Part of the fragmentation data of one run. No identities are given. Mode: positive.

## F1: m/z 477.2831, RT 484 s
135.097/15.0 242.741/13.2 246.848/9.7 256.305/11.3 307.273/10.8 363.162/10.0
374.930/10.5 393.447/13.4 397.328/100.0 398.339/44.7 417.279/11.3 458.392/10.5
473.965/18.2 474.311/19.7 474.840/15.8 475.322/10.5 475.387/10.5 477.286/27.1

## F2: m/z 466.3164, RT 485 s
104.003/1.0 133.989/1.5 154.878/1.1 165.960/1.1 170.083/0.9 173.143/1.0
176.147/1.4 201.126/1.3 306.136/1.2 353.243/1.5 373.242/0.9 430.770/1.9
433.865/1.6 438.379/1.6 459.743/1.4 461.888/1.9 463.245/1.2 466.320/100.0

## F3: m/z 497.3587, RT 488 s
128.020/13.4 249.139/14.0 270.244/16.9 330.335/13.7 333.184/13.4 340.068/15.5
355.255/18.7 379.852/13.1 381.283/43.4 413.306/15.5 414.307/14.0 419.372/31.8
420.360/21.3 431.327/14.3 438.787/14.9 439.320/39.1 495.334/23.9 497.358/100.0

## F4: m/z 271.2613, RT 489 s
119.089/30.6 125.092/33.1 135.006/23.4 193.082/27.4 207.157/29.8 233.120/25.8
234.227/38.7 235.203/27.4 271.260/100.0

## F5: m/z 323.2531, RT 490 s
80.095/100.0 219.204/60.7 261.213/32.1 279.267/64.3 281.143/42.8 282.295/39.3
307.269/75.0 310.087/19.6 321.197/51.8 321.240/44.6

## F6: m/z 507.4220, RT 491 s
111.111/29.0 133.080/28.3 177.112/38.8 192.952/30.3 207.105/26.3 221.142/51.3
225.262/35.5 239.151/32.9 256.193/35.5 263.224/25.7 284.181/27.6 313.313/32.2
327.233/30.9 333.192/26.3 440.903/29.6 504.319/28.3 504.373/27.0 507.427/100.0

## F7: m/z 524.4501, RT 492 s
153.158/14.9 169.154/21.6 202.763/18.3 243.240/21.2 249.192/17.4 256.955/18.7
284.181/24.1 305.193/17.8 317.175/15.4 362.911/16.6 441.375/38.2 442.338/19.1
443.280/17.8 484.310/15.4 507.421/100.0 508.427/49.0 509.423/16.6 524.449/42.7

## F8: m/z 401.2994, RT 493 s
109.102/32.7 293.012/30.8 298.781/23.3 341.309/8.8 363.246/38.4 363.283/20.1
397.333/39.0 398.327/70.5 399.211/20.1 399.271/22.6 399.325/37.7 399.391/23.3
401.299/100.0

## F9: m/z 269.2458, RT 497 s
95.085/26.1 107.088/21.7 109.100/27.2 112.120/21.7 113.096/25.0 135.000/31.1
143.107/25.0 149.131/45.0 150.137/24.4 163.147/24.4 205.196/80.0 206.194/45.6
214.034/22.8 223.205/85.0 224.213/41.1 227.046/29.4 261.175/30.6 269.247/100.0

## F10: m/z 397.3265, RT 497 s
97.991/6.7 188.885/10.2 226.947/14.5 249.256/14.1 297.211/18.0 329.248/29.8
331.233/12.5 341.222/7.5 355.223/13.3 369.409/13.3 377.331/9.0 379.317/11.4
393.069/15.3 395.226/9.4 395.275/20.0 395.291/10.6 395.310/13.3 397.329/100.0

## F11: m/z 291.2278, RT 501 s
143.191/17.4 146.838/2.1 158.961/9.5 160.135/21.1 161.061/18.6 220.934/21.5
221.111/13.2 225.125/16.1 253.179/13.6 273.030/13.6 273.227/18.2 275.125/12.0
289.138/36.8 289.186/14.9 291.230/100.0

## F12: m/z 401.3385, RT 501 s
93.066/14.2 107.051/17.5 119.082/12.1 121.095/12.4 123.085/11.6 135.051/11.8
159.117/13.2 197.129/12.6 207.214/11.3 260.721/12.1 292.927/11.8 296.028/11.6
296.298/11.6 303.256/12.9 368.285/12.4 383.222/13.4 399.301/13.7 401.341/100.0

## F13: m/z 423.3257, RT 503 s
119.085/37.5 126.899/30.7 142.893/14.8 171.031/47.7 322.822/44.3 342.196/40.9
349.238/25.0 354.259/45.5 359.221/38.6 362.321/18.2 381.673/18.2 389.981/14.8
421.260/67.0 421.298/35.2 421.338/44.3 423.321/100.0

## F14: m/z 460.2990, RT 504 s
139.041/5.0 155.887/9.3 179.182/13.2 183.095/12.9 391.755/10.6 392.313/100.0
393.312/31.1 393.352/4.0 395.316/10.6 395.429/10.3 423.333/11.6 457.348/4.0
458.195/3.6 458.357/9.3

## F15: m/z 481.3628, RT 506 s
196.850/11.0 278.147/17.3 298.347/11.9 309.120/9.5 342.266/14.0 343.150/8.9
345.014/10.4 361.707/11.3 389.324/15.2 400.816/12.2 406.911/8.9 408.788/14.0
411.254/8.0 414.259/10.7 420.382/10.7 479.282/9.2 479.343/9.8 481.364/100.0

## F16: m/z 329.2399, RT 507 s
151.148/9.8 167.095/10.1 265.253/4.6 281.133/11.0 286.272/11.0 287.273/13.8
293.203/13.1 329.242/100.0

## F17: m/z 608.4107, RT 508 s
193.121/40.6 229.217/42.7 265.146/56.2 294.203/52.1 299.212/46.9 353.289/51.0
356.255/41.7 401.378/54.2 575.871/37.5 576.388/49.0 576.430/43.8 577.406/38.5
606.371/87.5 606.466/37.5 606.510/39.6 606.870/41.7 606.908/39.6 608.413/100.0

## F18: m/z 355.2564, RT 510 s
111.136/8.4 125.094/8.8 185.148/10.1 193.165/9.2 221.195/13.7 266.278/13.5
281.290/10.7 291.258/6.7 294.278/9.9 295.279/8.6 309.268/7.1 309.321/9.0
313.271/8.2 316.761/13.3 320.377/7.1 332.306/10.3 353.283/8.8 355.261/100.0

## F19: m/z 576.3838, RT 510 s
226.959/21.0 257.135/24.3 355.271/17.7 373.268/19.3 414.304/22.1 439.881/12.7
506.383/20.4 508.364/22.7 509.482/14.4 519.195/13.8 529.348/17.7 531.379/19.9
573.410/19.3 573.469/26.5 573.915/18.8 574.411/22.7 574.460/16.0 576.382/100.0

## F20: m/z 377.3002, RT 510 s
121.034/12.0 133.876/7.3 174.901/1.4 192.902/10.6 200.198/7.5 226.956/8.1
260.892/8.4 288.749/5.0 311.021/10.9 314.887/6.4 337.190/9.5 374.195/5.0
375.270/8.7 377.305/100.0

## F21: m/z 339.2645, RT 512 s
170.160/100.0 193.095/8.9 199.166/50.0 251.122/85.7 270.978/48.2 297.801/64.3
298.141/41.1 317.302/94.6 321.314/57.1 336.323/17.9 337.096/67.9 337.229/62.5
337.306/50.0

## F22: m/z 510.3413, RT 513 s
107.039/3.1 196.135/3.9 211.094/5.1 214.153/9.1 243.165/4.2 254.124/4.3
291.219/3.3 295.241/3.1 337.258/3.3 373.205/3.3 419.223/3.8 479.247/3.8
499.343/3.9 503.331/3.5 508.306/3.5 508.493/4.0 508.758/4.4 510.340/100.0

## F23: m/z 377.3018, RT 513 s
101.048/9.6 145.947/11.0 152.897/9.4 161.979/14.2 219.846/12.1 221.108/10.5
311.132/8.3 326.235/2.7 333.289/11.0 342.313/7.0 350.328/10.2 375.176/6.7
375.213/9.4 375.244/9.6 375.275/9.9 375.307/5.6 377.301/100.0

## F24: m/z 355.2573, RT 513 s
129.070/50.5 147.082/36.3 147.118/42.8 165.133/63.7 181.121/40.6 218.915/45.0
241.848/36.3 270.903/52.7 273.256/38.4 276.278/46.1 281.290/43.9 285.185/43.9
293.138/38.4 305.262/51.6 313.291/42.8 331.301/100.0 332.309/36.3 353.229/28.6

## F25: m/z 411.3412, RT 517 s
125.921/16.7 132.117/17.3 132.984/27.2 160.082/16.2 237.075/22.5 243.995/18.8
259.235/23.0 287.030/26.2 301.146/33.5 310.662/15.7 311.273/16.7 339.913/16.2
343.268/16.2 382.214/18.8 395.360/14.7 409.236/17.3 409.332/18.3 411.345/100.0

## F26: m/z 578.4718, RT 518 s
195.840/15.8 226.939/13.0 238.904/17.4 243.097/12.3 306.892/10.4 330.150/12.0
351.141/16.5 395.300/10.4 408.285/12.3 425.186/13.3 443.326/11.4 445.256/10.8
506.843/16.5 513.356/10.4 559.327/11.7 575.364/11.4 576.389/13.3 578.475/100.0

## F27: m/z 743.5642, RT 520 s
158.964/24.2 226.950/21.7 257.083/18.8 271.194/19.8 379.406/27.5 400.907/21.7
419.318/20.3 488.854/19.8 533.100/29.5 576.702/20.3 608.899/23.7 647.879/22.2
677.444/23.2 690.697/21.3 718.105/27.5 718.826/21.3 740.496/21.7 743.564/100.0

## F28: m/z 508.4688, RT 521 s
211.200/16.7 260.236/18.0 262.250/18.0 262.285/17.1 266.252/20.4 270.239/26.1
270.265/24.1 271.253/28.6 280.260/57.1 281.263/17.1 284.255/17.6 419.277/21.6
437.175/20.0 490.465/36.7 491.447/20.4 492.452/17.6 505.374/18.4 508.471/100.0

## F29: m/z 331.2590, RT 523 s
251.207/12.8 267.745/13.2 293.245/29.9 327.167/7.6 329.208/13.9 329.275/11.5
331.262/100.0

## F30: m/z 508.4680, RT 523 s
157.045/25.5 235.136/30.4 268.272/25.5 270.233/59.0 278.247/28.0 284.248/24.8
295.146/20.5 298.276/30.4 306.910/28.0 381.331/28.6 437.234/24.2 440.177/23.0
441.284/21.7 469.361/23.0 490.374/20.5 498.926/28.0 505.357/26.1 508.474/100.0

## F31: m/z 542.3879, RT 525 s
118.098/25.6 158.961/25.0 173.150/23.3 175.139/32.2 185.132/65.0 186.012/27.8
187.138/23.9 214.158/100.0 215.156/23.9 231.191/39.5 243.175/31.1 244.172/26.7
272.198/25.0 314.201/22.8 337.957/25.6 389.249/24.4 481.345/27.2 540.783/26.7

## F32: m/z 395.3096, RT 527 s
147.957/19.8 147.974/8.6 158.959/15.3 191.836/12.3 209.172/11.6 244.953/13.1
281.109/17.9 326.033/7.8 329.240/17.2 354.809/10.4 363.769/13.4 377.365/17.2
391.475/9.3 393.200/27.6 393.290/16.8 393.403/5.6 395.311/100.0

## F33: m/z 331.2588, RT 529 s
205.131/60.0 205.987/25.0 253.851/12.0 328.334/9.0 329.107/32.0 331.261/100.0

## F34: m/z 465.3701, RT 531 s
103.930/36.5 133.089/33.9 158.966/45.2 181.105/27.0 238.216/27.0 320.858/33.9
341.328/27.8 350.187/28.7 355.177/33.0 392.705/41.7 425.178/27.8 426.452/33.0
427.274/33.0 447.394/57.4 448.003/46.1 452.488/28.7 453.445/42.6 465.364/100.0

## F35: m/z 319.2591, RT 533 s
118.040/75.0 184.888/100.0 191.991/22.9 249.183/89.6 250.111/64.6 258.115/50.0
316.839/37.5 317.176/93.8

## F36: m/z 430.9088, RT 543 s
90.983/16.5 158.966/23.7 164.984/11.2 226.282/16.1 226.752/13.8 226.952/100.0
227.067/12.1 227.952/15.6 228.936/24.1 294.940/16.1 362.929/17.9 387.183/19.2
393.344/18.3 427.315/14.3 429.218/9.4 429.247/17.9 429.328/21.0 429.338/39.7

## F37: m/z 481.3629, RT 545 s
212.999/18.9 250.259/13.2 251.135/13.2 297.229/16.5 341.685/16.9 360.751/20.6
365.290/45.3 366.278/12.3 367.291/16.9 418.272/13.2 422.307/21.0 423.326/41.6
424.330/17.3 441.279/21.4 445.253/16.9 476.295/13.6 478.335/20.2 481.370/100.0

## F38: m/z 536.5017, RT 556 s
95.087/25.8 251.232/20.2 254.248/18.2 264.938/22.2 280.259/41.4 295.176/29.3
298.272/33.3 310.989/16.7 349.268/17.7 432.937/17.2 475.312/17.7 476.454/20.2
519.492/32.8 533.035/18.7 533.344/19.7 533.396/16.2 534.366/26.8 536.499/100.0

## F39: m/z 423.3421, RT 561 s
217.930/16.0 218.918/19.0 226.949/18.6 257.993/20.8 265.142/18.2 286.828/23.4
304.720/6.1 311.955/19.0 359.156/11.3 388.284/12.1 420.354/14.7 421.221/16.9
421.284/13.0 423.338/100.0

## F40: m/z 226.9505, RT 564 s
143.964/18.0 158.964/100.0 159.966/18.0 183.082/23.5 183.834/3.3 211.115/29.5
223.989/13.7 226.953/27.9

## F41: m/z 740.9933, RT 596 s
158.961/10.9 183.103/11.7 200.954/10.7 226.947/35.7 363.919/10.9 447.889/10.7
456.285/11.4 566.897/10.9 573.171/18.9 639.941/14.4 692.802/13.4 705.490/11.4
710.972/11.7 711.970/13.2 738.010/65.5 738.457/13.6 739.209/11.4 740.997/100.0

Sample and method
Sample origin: Homo sapiens
MS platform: maXis
Preparation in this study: Skin swabs extracted in 50% ethanol, analysed by LC-MS/MS on a Bruker maXis qTOF.
Time: day 1
Material: facial skin swab
Title: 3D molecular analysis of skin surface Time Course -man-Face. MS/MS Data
